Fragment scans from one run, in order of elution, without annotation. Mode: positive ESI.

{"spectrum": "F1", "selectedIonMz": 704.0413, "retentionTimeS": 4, "mz": [84.083,602.021,622.034,644.012,645.009], "y": [6,10,5,100,13]}

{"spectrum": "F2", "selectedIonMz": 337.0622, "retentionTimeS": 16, "mz": [103.985,132.003,133.007,138.052,146.020,160.035,164.028,175.045,178.009,182.044,187.045,189.060,203.045,203.077,204.025,205.029,217.054,221.019,221.050,221.086,233.051,235.066,247.067,261.046,279.057,280.061,293.075,337.062], "y": [5,51,4,12,28,14,4,28,26,8,4,9,5,32,67,7,10,7,14,7,27,6,9,12,70,6,3,100]}

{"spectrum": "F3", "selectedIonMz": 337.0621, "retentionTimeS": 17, "mz": [132.004,133.008,134.020,138.052,146.018,160.035,164.030,175.044,178.008,189.062,203.037,203.077,204.024,205.025,217.058,221.051,221.086,231.064,233.052,235.069,247.069,261.047,279.058,280.059,289.064,293.073,317.057,337.062], "y": [75,6,4,10,54,12,7,11,31,10,6,40,75,6,11,12,8,6,16,10,7,13,71,10,7,7,10,100]}

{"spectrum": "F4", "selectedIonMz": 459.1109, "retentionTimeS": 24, "mz": [112.050,112.088,113.051,116.073,185.098,210.103,215.140,227.114,228.121,229.050,230.059,244.144,262.151,359.204], "y": [100,2,5,2,2,2,14,20,4,2,15,3,2,13]}

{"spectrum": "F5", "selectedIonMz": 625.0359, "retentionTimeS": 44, "mz": [331.954,393.972,413.976,415.974,455.988,475.995,477.990,540.007,541.008,558.017,622.029,623.032], "y": [1,3,2,2,2,2,5,11,2,4,100,19]}

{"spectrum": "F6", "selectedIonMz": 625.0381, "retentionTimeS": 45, "mz": [331.955,393.972,413.977,415.972,455.987,475.994,477.990,540.006,541.008,558.017,622.028,623.032], "y": [1,3,2,2,2,2,5,12,2,4,100,20]}

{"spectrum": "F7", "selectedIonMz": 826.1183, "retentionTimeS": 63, "mz": [146.058,188.072,189.074,205.097,206.097,249.059,540.010,622.030,623.032,624.039], "y": [2,42,5,15,2,1,3,100,14,1]}

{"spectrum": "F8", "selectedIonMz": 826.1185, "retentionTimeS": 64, "mz": [146.062,159.092,188.071,189.074,205.096,206.102,540.005,622.029,623.031,624.035,644.008], "y": [3,1,30,5,15,2,2,100,13,1,1]}

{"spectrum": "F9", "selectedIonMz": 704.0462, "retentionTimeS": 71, "mz": [84.080,602.021,622.026,644.011,645.011,685.977], "y": [7,8,6,100,12,6]}

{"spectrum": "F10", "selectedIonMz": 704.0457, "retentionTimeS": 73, "mz": [84.081,602.022,622.033,644.010,645.018,686.970], "y": [5,17,10,100,13,4]}

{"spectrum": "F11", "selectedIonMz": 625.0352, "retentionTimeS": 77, "mz": [331.954,351.961,393.972,413.978,415.975,455.988,475.995,477.989,540.006,541.010,558.017,622.029,623.032], "y": [1,1,3,2,2,2,3,5,12,2,4,100,19]}

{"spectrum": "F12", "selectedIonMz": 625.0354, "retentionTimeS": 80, "mz": [331.954,393.972,413.978,415.974,455.989,475.993,477.990,540.007,541.009,558.017,622.029,623.032], "y": [1,3,2,2,2,3,5,13,2,4,100,19]}

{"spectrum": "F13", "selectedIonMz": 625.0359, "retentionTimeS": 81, "mz": [331.954,351.961,393.971,413.978,415.972,455.987,475.994,477.990,540.006,541.010,558.017,622.029,623.031], "y": [2,1,3,2,2,2,2,5,13,2,4,100,20]}

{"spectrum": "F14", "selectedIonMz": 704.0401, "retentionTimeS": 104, "mz": [602.030,622.033,644.011,645.008,646.031], "y": [16,4,100,20,3]}

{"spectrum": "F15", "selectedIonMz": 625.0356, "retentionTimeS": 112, "mz": [331.955,393.970,413.977,415.972,455.988,475.994,477.990,540.006,541.011,558.018,622.029,623.032], "y": [1,2,2,2,2,2,5,12,2,4,100,19]}

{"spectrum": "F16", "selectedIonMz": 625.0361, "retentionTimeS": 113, "mz": [331.954,351.960,393.972,413.977,415.973,455.988,475.994,477.990,540.006,541.010,558.017,622.029,623.032], "y": [2,1,2,2,2,2,3,5,12,2,4,100,19]}

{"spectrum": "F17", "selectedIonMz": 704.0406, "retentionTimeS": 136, "mz": [84.081,84.961,602.028,622.039,644.010,645.012], "y": [3,4,9,5,100,16]}

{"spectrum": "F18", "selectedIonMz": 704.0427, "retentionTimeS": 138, "mz": [84.081,602.024,644.009,645.021,685.960], "y": [9,16,100,11,4]}

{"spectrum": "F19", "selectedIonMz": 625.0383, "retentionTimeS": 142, "mz": [289.944,331.954,351.962,393.970,413.978,415.973,455.988,475.994,477.989,540.006,541.009,558.016,622.029,623.032], "y": [1,2,1,3,2,2,2,3,5,13,2,4,100,19]}

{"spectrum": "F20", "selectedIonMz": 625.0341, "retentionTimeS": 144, "mz": [331.954,351.962,393.972,413.977,415.973,455.989,475.994,477.990,540.006,541.009,558.018,622.028,623.031], "y": [2,1,3,2,2,2,3,5,13,2,4,100,19]}

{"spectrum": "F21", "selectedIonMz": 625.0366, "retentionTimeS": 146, "mz": [289.944,331.955,351.960,393.972,413.977,415.973,455.988,475.994,477.990,540.006,541.010,558.016,622.029,623.031], "y": [1,2,1,3,2,2,3,3,5,12,2,4,100,19]}

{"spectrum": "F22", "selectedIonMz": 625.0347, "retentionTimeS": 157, "mz": [331.956,351.960,393.971,413.977,415.973,455.988,475.994,477.990,540.006,541.009,558.017,622.029,623.032], "y": [2,1,2,2,2,2,3,5,12,2,4,100,19]}

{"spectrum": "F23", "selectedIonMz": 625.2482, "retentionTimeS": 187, "mz": [331.954,351.962,393.971,413.977,415.974,455.988,475.994,477.988,540.007,541.009,558.017,622.028,623.032], "y": [2,1,3,2,2,3,4,5,13,2,5,100,29]}

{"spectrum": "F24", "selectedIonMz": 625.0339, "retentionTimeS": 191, "mz": [331.954,393.971,413.976,415.972,455.989,475.995,477.990,540.006,541.009,558.018,622.028,623.031], "y": [2,3,2,1,2,2,5,13,2,4,100,19]}

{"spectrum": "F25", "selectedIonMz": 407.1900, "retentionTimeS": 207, "mz": [197.129,344.215,349.184,350.188,407.186], "y": [5,5,37,11,100]}

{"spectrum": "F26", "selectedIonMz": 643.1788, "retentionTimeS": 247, "mz": [190.061,258.049,273.060,301.056,342.081,365.191,383.114,384.122,467.146,468.148,469.151,602.018,641.000], "y": [11,10,9,5,26,3,41,14,100,30,5,14,4]}

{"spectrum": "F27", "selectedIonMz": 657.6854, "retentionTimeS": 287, "mz": [120.082,159.114,164.920,233.160,316.166,414.301,452.248,453.255,454.290,456.248,470.212,470.258,471.259,488.265,506.271,520.227,550.215,551.220,562.306,563.315,568.227,569.230,586.234,618.213,619.212,630.212,642.192], "y": [11,9,8,6,8,7,100,20,12,6,8,87,17,18,14,5,86,22,24,8,41,8,6,16,6,6,7]}

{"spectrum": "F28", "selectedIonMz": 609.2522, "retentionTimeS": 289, "mz": [201.165,229.963,247.980,263.174,339.265,408.264,414.299,426.269,444.276,445.284,452.248,453.250,454.255,454.293,470.257,471.261,472.260,474.256,488.267,489.272,506.279,550.213,551.219,552.220,568.224,569.240,570.235,586.233], "y": [2,3,3,2,3,2,2,3,3,2,87,27,4,4,100,31,8,2,12,5,3,30,13,4,12,3,2,3]}

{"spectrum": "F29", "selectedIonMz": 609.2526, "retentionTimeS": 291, "mz": [158.080,163.115,229.965,249.965,339.267,414.301,426.272,444.280,452.248,453.254,454.255,454.296,470.256,471.260,488.272,489.268,550.215,551.221,552.211,568.227,569.223,572.194,590.215,607.277], "y": [3,3,3,3,5,6,4,5,100,23,4,3,84,27,15,3,25,12,3,22,5,4,3,3]}

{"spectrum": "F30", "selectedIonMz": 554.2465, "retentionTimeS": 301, "mz": [454.291,536.238,538.251,554.246], "y": [8,25,8,100]}

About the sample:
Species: Homo sapiens
MS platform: maXis
Mdd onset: After HIV
Clinical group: HIV+, Current MDD
Material: blood plasma
Title: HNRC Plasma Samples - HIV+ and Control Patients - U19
